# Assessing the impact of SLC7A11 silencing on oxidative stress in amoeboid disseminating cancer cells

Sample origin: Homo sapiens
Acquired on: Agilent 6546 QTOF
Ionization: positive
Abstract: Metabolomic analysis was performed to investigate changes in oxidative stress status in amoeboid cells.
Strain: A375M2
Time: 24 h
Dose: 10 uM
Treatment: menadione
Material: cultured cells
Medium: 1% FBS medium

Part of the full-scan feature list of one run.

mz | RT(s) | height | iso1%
791.248 | 611 | 1.0e4 | -
790.698 | 611 | 9.4e3 | -
966.741 | 611 | 9.2e3 | -
966.187 | 611 | 9.2e3 | 119
300.214 | 611 | 9.0e3 | -
1087.215 | 611 | 8.1e3 | -
583.289 | 611 | 8.0e3 | -
872.367 | 611 | 6.9e3 | -
725.227 | 611 | 6.7e3 | -
608.379 | 611 | 6.4e3 | -
1242.233 | 611 | 6.0e3 | -
776.623 | 611 | 5.7e3 | -
195.111 | 612 | 1.9e4 | -
869.968 | 612 | 1.7e4 | -
790.882 | 612 | 1.5e4 | -
966.407 | 612 | 1.4e4 | -
841.008 | 612 | 1.2e4 | -
334.134 | 612 | 1.0e4 | -
1087.206 | 612 | 1.0e4 | -
869.678 | 612 | 9.3e3 | -
724.975 | 612 | 9.3e3 | -
725.143 | 612 | 9.1e3 | -
390.156 | 612 | 8.6e3 | -
1087.089 | 612 | 7.9e3 | 86
1087.326 | 612 | 7.8e3 | -
312.152 | 612 | 7.6e3 | -
790.708 | 612 | 7.4e3 | -
264.045 | 612 | 7.3e3 | -
792.971 | 612 | 7.0e3 | -
1086.959 | 612 | 6.8e3 | 131
870.371 | 612 | 6.2e3 | -
776.545 | 612 | 6.1e3 | -
1087.574 | 612 | 6.1e3 | -
917.450 | 612 | 6.0e3 | -
872.162 | 612 | 5.8e3 | -
372.149 | 613 | 2.3e4 | -
966.513 | 613 | 1.5e4 | -
144.064 | 613 | 1.4e4 | -
110.974 | 613 | 1.2e4 | -
776.469 | 613 | 9.4e3 | -
